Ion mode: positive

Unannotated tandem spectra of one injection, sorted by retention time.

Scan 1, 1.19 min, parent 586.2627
586.2661,100
339.1199,17
239.1105,15
341.1573,11
497.9674,11
460.0635,10
355.1371,10
584.2441,9
408.7198,9
269.1088,9
156.0774,8
558.0491,8
197.0481,7
303.1316,7
299.1682,7
350.1067,7
352.1859,7
361.0791,7
363.0764,7
121.0818,7
129.0735,7
442.6942,7
172.0806,7
278.8439,7
477.0520,7
489.1383,7
109.0609,6
278.1456,6
320.0223,6
449.1527,6
245.9355,6
318.1890,6
362.1528,6
466.0717,6
182.0267,6
213.0439,6

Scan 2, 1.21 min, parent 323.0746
321.1500,100
303.1396,43
323.0739,33
304.1476,21
185.0433,20
113.0604,17
138.1030,15
295.2811,12
167.0381,11
143.0730,10
172.1156,10
271.1056,10
127.0409,9
186.0704,9
120.0789,9
231.1057,9
248.0669,9
275.1333,9
225.1178,9
307.0304,9
137.0550,8
149.0741,8
161.0609,8
87.0477,8
116.0658,8
126.0306,8
292.9944,8
306.1701,8
221.0780,7
305.1132,7
321.1066,7
119.0895,7
168.0684,7
219.1503,6
221.0359,6
257.0584,6

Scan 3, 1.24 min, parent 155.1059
155.1047,100
99.0439,19
109.0647,19
132.9514,14
137.0597,11
95.0513,11
124.0313,10
119.0349,10
93.0734,9
133.0373,9
85.0648,8
97.0670,8
112.9762,8
127.0660,7
94.9802,6
81.0729,6
104.9887,6
95.0862,5

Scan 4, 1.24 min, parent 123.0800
123.0798,100
93.0688,9
95.0818,6
81.0823,5
94.0282,4
95.0491,4
79.0520,4

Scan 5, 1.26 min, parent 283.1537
283.1537,100
265.1426,17
225.1105,17
175.0590,13
119.0419,12
267.1119,11
211.0422,10
174.0748,9
264.1138,9
84.0815,9
187.0817,9
195.0363,9
222.1062,9
239.0643,9
243.0514,9
250.1894,9
99.0432,8
119.0861,8
143.0902,8
221.0732,8
141.0947,8
103.0658,7
223.1337,7
275.1533,7
139.0718,7
162.9656,7
194.0881,7
258.9567,7
114.1083,7
178.0197,7
230.1059,7
154.0840,6
198.1456,6
195.1363,6
204.1079,6
223.0361,6

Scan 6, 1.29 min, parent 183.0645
165.0917,100
167.1052,43
155.1051,39
183.0658,35
165.0582,35
95.0874,30
123.0798,29
97.0659,25
93.0718,25
137.0968,24
138.1059,23
133.0292,18
109.1030,18
136.0746,16
156.1067,14
125.0591,14
119.0867,13
91.0528,12
159.0281,11
140.9644,11
170.0577,11
139.1099,10
181.0484,10
125.0779,10
141.0167,9
113.0575,9
137.0608,9
121.0634,9
124.0873,9
124.0378,8
165.0070,8
123.0542,8
109.0549,8
168.0145,8
141.9573,7
151.0764,7

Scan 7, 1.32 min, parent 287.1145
287.1139,100
87.0412,23
219.1281,16
244.1108,15
224.0789,15
207.1325,14
198.0784,14
121.0430,13
180.0843,13
154.1274,12
168.0538,12
123.0377,11
194.0479,11
262.0580,11
250.1099,10
211.1181,10
228.0580,10
164.0488,9
194.0641,9
167.0617,9
174.0274,9
187.0403,9
204.0925,9
224.1346,9
229.0393,9
233.1120,9
175.1203,8
191.0718,8
285.1208,8
220.1238,8
98.0579,7
189.0697,7
211.0670,7
254.0224,7
170.0192,6
197.1306,6

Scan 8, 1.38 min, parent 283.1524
283.1532,100
147.0760,11
151.0798,10
145.0056,10
220.0614,9
221.0843,8
257.0695,8
98.9767,8
155.0318,8
183.1011,8
127.0241,8
192.0372,8
228.0851,8
114.1012,7
141.0324,7
223.1266,7
95.0467,6
201.1294,6
265.1146,6
107.0939,5
155.0685,5
169.0762,5
177.0949,5
211.0816,5
269.0712,5
81.0695,5
126.0859,5
129.0542,5
194.0824,5
229.0504,5
256.1336,5
262.0725,5
161.9959,5
236.0597,5
221.0524,4
264.2366,4

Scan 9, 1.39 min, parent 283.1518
283.1501,100
223.0851,13
265.1445,10
272.0972,9
249.0517,8
221.0779,8
195.0705,8
138.0884,7
168.0696,7
190.1262,7
138.0542,7
194.1664,7
124.9896,6
119.0497,6
207.0871,6
214.0700,6
163.0500,6
169.0863,6
217.0691,5
263.1591,5
221.0513,5
114.0679,5
173.0962,5
205.0510,5
224.1243,5
238.0694,5
218.0786,4
281.1044,4
97.0395,4
153.0290,4
171.1212,4
183.0168,4
224.0950,4
256.1589,4
266.0903,4

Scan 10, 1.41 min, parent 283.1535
283.1519,100
161.0639,15
88.0362,14
143.0467,14
249.0715,14
150.0618,12
123.0870,11
223.1723,11
248.0953,10
125.0671,10
121.0714,9
240.0775,9
161.2078,9
197.0458,8
100.0777,8
153.0213,8
246.1468,8
192.0707,7
166.0802,7
125.0987,6
167.0774,6
125.0059,6
205.1275,6
133.0913,6
139.0493,6
265.1328,6
134.0585,5
266.0997,5
261.0676,5

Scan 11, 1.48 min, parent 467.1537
467.1530,100
267.1174,46
269.1358,20
265.1094,19
267.1637,17
407.1134,15
223.0918,15
241.0934,15
265.1429,14
259.1111,14
185.0445,13
268.1537,12
465.1702,12
268.1222,11
351.9181,11
221.0541,11
305.0967,11
151.0320,10
285.1137,10
237.0714,9
165.0895,9
225.1122,9
342.1157,9
283.1531,8
332.1492,8
380.2160,8
254.1125,8
300.1046,8
349.0826,8
189.0551,7
199.0256,7
270.0848,7
277.1002,7
389.1375,7
422.1816,7
465.2682,7

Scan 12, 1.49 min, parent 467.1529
467.1484,100
267.1164,21
265.1058,13
269.1431,12
268.1234,12
223.0918,10
237.0472,8
183.0989,7
269.1086,7
221.0746,7
268.9498,6
227.1228,6
390.0981,6
254.1106,6
271.1453,6
448.1363,5
379.1041,5
465.2196,5
225.1082,5
280.0811,5
290.0840,5
422.0665,5
389.0165,4
429.7427,4
257.0696,4
282.0475,4
267.0398,4
307.1675,4
265.1664,4
271.1127,4
418.1502,4
113.0575,4
143.0807,4
198.0494,4
205.0460,4
210.0832,4

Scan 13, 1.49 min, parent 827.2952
383.1316,100
467.1523,88
468.1546,38
384.1418,23
469.1554,10
220.0763,10
196.0050,7
643.9755,7
535.0930,6
221.0628,6
215.1164,6
303.0779,6
297.0307,6
301.1050,6
337.1765,6
536.9982,6
466.2213,5
547.9978,5
177.0469,5
383.1915,5
718.9857,5
807.3438,5
382.8673,5
205.0824,4
626.0963,4
646.3514,4
207.0666,4
383.0573,4
223.0882,4
269.0472,4
283.1446,4
293.0641,4
423.1036,4
592.1943,4
639.6593,4
681.2067,4

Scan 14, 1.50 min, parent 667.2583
467.1504,100
468.1552,14
225.1118,14
383.1198,12
163.0716,11
265.0970,9
462.1918,9
358.0576,9
624.0527,9
494.1331,8
171.0605,8
426.2144,8
221.0535,7
355.1334,7
379.1239,7
232.9521,7
342.1490,7
365.0477,7
241.0518,7
433.1100,7
304.0972,7
307.0718,7
611.2662,7
641.1243,7
225.0503,6
271.1187,6
181.0455,6
277.0750,6
243.0493,6
333.1014,5
339.0367,5
342.9730,5
581.1704,5
235.0951,5
285.6906,5
448.0098,5

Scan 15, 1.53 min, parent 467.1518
467.1558,100
267.1543,28
267.1217,23
223.0916,15
144.0216,10
265.1170,10
464.2181,8
151.9953,8
170.0632,7
183.0667,7
272.0276,7
422.0741,7
268.0946,7
286.1567,7
209.0356,6
219.1135,6
304.0905,6
322.6948,6
308.1638,6
274.1059,6
352.0848,6
136.9336,6
268.1261,6
282.9432,6
163.0585,5
228.1060,5
250.0931,5
240.1400,5
241.1082,5
244.0825,5
251.0919,5
293.0972,5
269.1207,5
205.9885,5
225.0261,5
239.0174,5

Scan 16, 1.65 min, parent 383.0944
383.0916,100
223.0979,23
221.0812,11
380.7002,10
178.0546,10
245.1493,9
307.1211,8
180.1060,8
219.0831,8
260.1064,8
307.0898,8
224.0911,7
252.1333,7
381.2227,7
210.0751,7
340.2084,7
128.0407,7
130.1206,7
225.0625,7
127.0379,6
289.0692,6
123.0473,6
242.1016,6
363.1165,6
114.0562,6
260.0496,6
125.0739,6
143.0726,6
205.0836,6
294.0921,6
296.0867,6
301.0669,6
367.1526,6
182.1130,5
315.1375,5
347.1636,5

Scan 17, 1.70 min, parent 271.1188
271.1191,100
228.1182,18
212.0710,6
169.0634,6
226.1033,4
209.0698,4
141.0693,3
186.1006,3
156.0825,3
185.0642,3
196.0624,2
151.0711,2
216.1003,2
227.1007,2
254.0927,2
166.0624,2
211.0811,2
225.8464,2
114.0675,2
141.0135,2
170.0541,2
229.1164,2
129.9688,2
175.1020,2
255.1585,2
90.0646,1
163.0166,1
99.0429,1
193.1120,1
109.0951,1
113.0558,1
131.0943,1
164.0766,1
192.0650,1
217.1213,1
253.1337,1

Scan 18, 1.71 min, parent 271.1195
271.1199,100
228.1121,14
212.0717,12
254.0915,6
226.0966,4
169.0646,4
186.0916,3
151.0701,3
187.0917,3
213.0706,2
184.0742,2
165.0353,2
185.0788,2
229.1134,2
213.0496,2
216.0757,2
94.0732,2
233.0977,2
161.0617,2
216.1015,2
143.0662,2
155.0466,2
260.0957,2
264.1083,2
177.0855,2
115.0557,1
133.0828,1
178.0953,1
199.0285,1
209.0749,1
215.1442,1
153.0882,1
209.1200,1
235.0452,1
140.1069,1
194.0696,1

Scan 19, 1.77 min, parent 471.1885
471.1853,100
278.1476,59
407.1893,54
324.1547,30
239.1328,15
408.1952,15
279.1494,13
363.2118,10
469.1994,9
302.1176,8
351.1385,8
457.1809,8
253.1231,7
269.1040,7
311.1451,7
109.1046,7
241.1110,7
157.1788,7
255.1181,7
217.1304,7
469.0605,7
257.1336,6
259.1336,6
123.0484,6
306.1349,6
365.6866,6
427.1471,6
287.1260,6
453.1756,6
95.0861,6
323.1690,6
408.2335,6
211.1293,5
257.1119,5
267.1997,5
271.1085,5

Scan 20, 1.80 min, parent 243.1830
243.1835,100
102.0924,29
123.1144,23
123.0793,19
81.0688,14
221.0321,10
207.1396,9
224.1354,9
227.0230,9
196.0876,8
99.0448,8
110.0557,7
231.1068,7
127.0356,7
172.0302,7
150.1013,6
227.1256,6
180.0573,6
107.0850,6
203.0480,6
86.0305,6
137.0937,6
201.0719,6
225.1481,6
99.0828,5
116.0790,5
183.0671,5
131.9970,5
185.0482,5
95.0519,5
129.0956,5
158.0547,5
225.1163,5
95.0856,5
109.0661,5
137.0517,5

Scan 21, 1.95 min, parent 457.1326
457.1309,100
239.1337,15
281.1332,11
239.0883,11
253.1336,11
455.1630,10
268.1484,10
237.0436,9
241.0918,9
209.0799,9
129.0640,9
255.1135,9
259.0710,8
313.0981,8
247.1612,7
449.7154,7
197.1128,7
204.0623,7
241.1447,7
413.1613,7
96.0896,6
207.0491,6
243.1152,6
249.1116,6
352.1477,6
397.1635,6
438.6681,6
220.9963,6
270.1452,6
362.6700,6
453.2262,6
149.0614,5
269.1453,5
286.1730,5
409.2079,5
455.1135,5

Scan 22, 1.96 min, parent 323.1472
323.1470,100
280.1622,31
114.0498,14
121.0404,14
321.1399,14
230.0719,11
234.0578,9
268.0658,9
203.1030,9
139.0502,9
200.0539,9
218.1226,9
246.0692,9
306.1402,9
217.1629,8
236.0947,8
133.0454,8
281.7962,8
285.2820,8
314.1836,8
143.1010,8
147.0376,8
191.0355,8
253.1499,8
315.6652,8
154.0421,7
197.0522,7
246.1449,7
263.1136,7
181.0474,7
205.1050,7
259.0880,7
265.1096,7
273.1634,7
231.0826,7
261.0897,7

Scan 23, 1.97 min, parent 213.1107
213.1100,100
167.0716,86
195.1025,54
163.0748,35
107.0494,16
135.0823,13
168.0725,11
196.1048,10
180.0865,9
103.0551,8
153.0880,7
154.0646,7
149.0536,7
136.0841,6
151.0386,5
140.1060,5
99.0144,5
164.0851,5
115.0542,4
139.0715,4
177.1034,4
195.0503,4
133.0323,4
99.0471,4
81.0678,4
111.0451,4
135.0482,4
79.0533,4
125.0914,4
155.0766,3
179.1115,3
131.0445,3
110.0370,3
162.0877,3
100.0453,3
131.0025,3

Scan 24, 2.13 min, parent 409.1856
409.1897,100
391.1929,24
209.0772,15
278.1604,7
368.2301,7
223.0879,6
225.1086,5
391.1170,3
167.0687,3
223.1487,3
249.1142,3
173.0629,3
184.0746,3
353.1985,3
392.2048,3
169.0162,3
189.0260,3
225.0442,3
181.0464,3
189.0643,3
179.1034,3
221.0757,3
178.0486,3
407.1942,3
377.0834,3
123.0447,2
201.1578,2
371.1621,2
125.0602,2
184.0910,2
210.0795,2
258.1311,2
248.1137,2
86.0664,2
215.1371,2
177.1619,2

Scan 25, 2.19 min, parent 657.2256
271.0319,100
156.0116,41
273.0280,10
272.0350,10
207.1363,3
157.0151,3
225.1490,2

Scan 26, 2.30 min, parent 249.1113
249.1090,100
187.0757,14
152.0638,12
130.0750,11
204.0757,11
215.1322,10
160.0923,9
141.0566,9
209.0821,8
228.1005,8
149.0982,8
192.1066,8
239.0394,8
139.0718,8
232.1263,8
131.0832,8
130.0557,7
163.0383,7
197.1108,7
231.1106,7
137.1003,7
139.0556,7
233.1184,7
129.0724,7
162.0401,7
201.1146,7
145.1038,6
83.0833,6
111.0452,6
160.0509,6
166.0629,6
172.0402,6
188.0748,6
196.0527,6
154.0312,6
157.0629,6

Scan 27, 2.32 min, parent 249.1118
249.1087,100
221.1165,17
231.1021,13
215.1273,12
170.0786,12
213.1479,12
115.0548,11
187.1534,11
128.0618,10
135.0839,10
159.0797,10
181.0806,10
234.0903,10
163.0610,9
178.1029,9
87.0436,8
218.0920,8
228.0909,8
93.0740,8
139.0324,8
100.0462,8
110.0574,8
171.0689,8
204.0807,8
213.1060,8
184.1028,8
198.1189,7
179.0106,7
123.0803,7
142.0843,7
168.1400,7
215.7820,7
199.1323,6
219.0294,6
232.1303,6
179.0684,6

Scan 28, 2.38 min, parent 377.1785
377.1778,100
319.1708,11
375.1411,4
147.0780,4
172.0590,4
211.0750,4
305.1672,3
281.1187,3
320.1601,3
289.1845,3
179.1046,3
283.0979,3
201.0126,3
297.1148,3
361.1302,2
375.1980,2
319.1288,2
111.0783,2
176.0920,2
158.0543,2
235.0761,2
327.1141,2
181.0545,2
205.0990,2
233.0484,2
322.2105,2
118.0871,2
133.0340,2
169.0559,2
183.0819,2
216.1454,2
137.0580,2
167.0713,2
223.0655,2
255.0548,2
123.0452,2

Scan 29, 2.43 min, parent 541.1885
541.1897,100
329.0882,10
539.1868,7
283.1505,5
299.1473,5
295.1125,5
234.0871,4
297.1658,4
479.1990,4
271.1234,4
297.1277,4
281.1378,3
265.1407,3
363.1291,3
147.0424,3
151.0406,3
311.1389,3
481.1621,3
167.0689,3
451.6594,3
295.1490,3
538.2925,3
398.1482,3
362.1270,3
335.1613,3
272.0609,2
185.0415,2
91.0526,2
193.0905,2
208.0957,2
298.1719,2
523.3914,2
539.2388,2
181.0355,2
262.0518,2
307.0964,2

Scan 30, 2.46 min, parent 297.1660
297.1662,100
279.1390,31
133.0644,27
211.0772,11
280.1416,11
237.0933,11
177.0898,9
199.0778,8
132.0603,8
107.0476,7
131.0482,6
121.0643,6
143.0839,5
225.0858,5
134.0667,4
149.0606,4
295.1201,4
245.1221,4
193.1370,4
212.0820,4
295.1541,4
258.0888,4
135.0484,4
277.1045,3
292.1017,3
223.0914,3
194.0753,3
147.0789,3
122.0696,3
121.0332,3
123.0425,3
151.0388,3
176.0702,3
112.0293,2
123.1162,2
220.1003,2
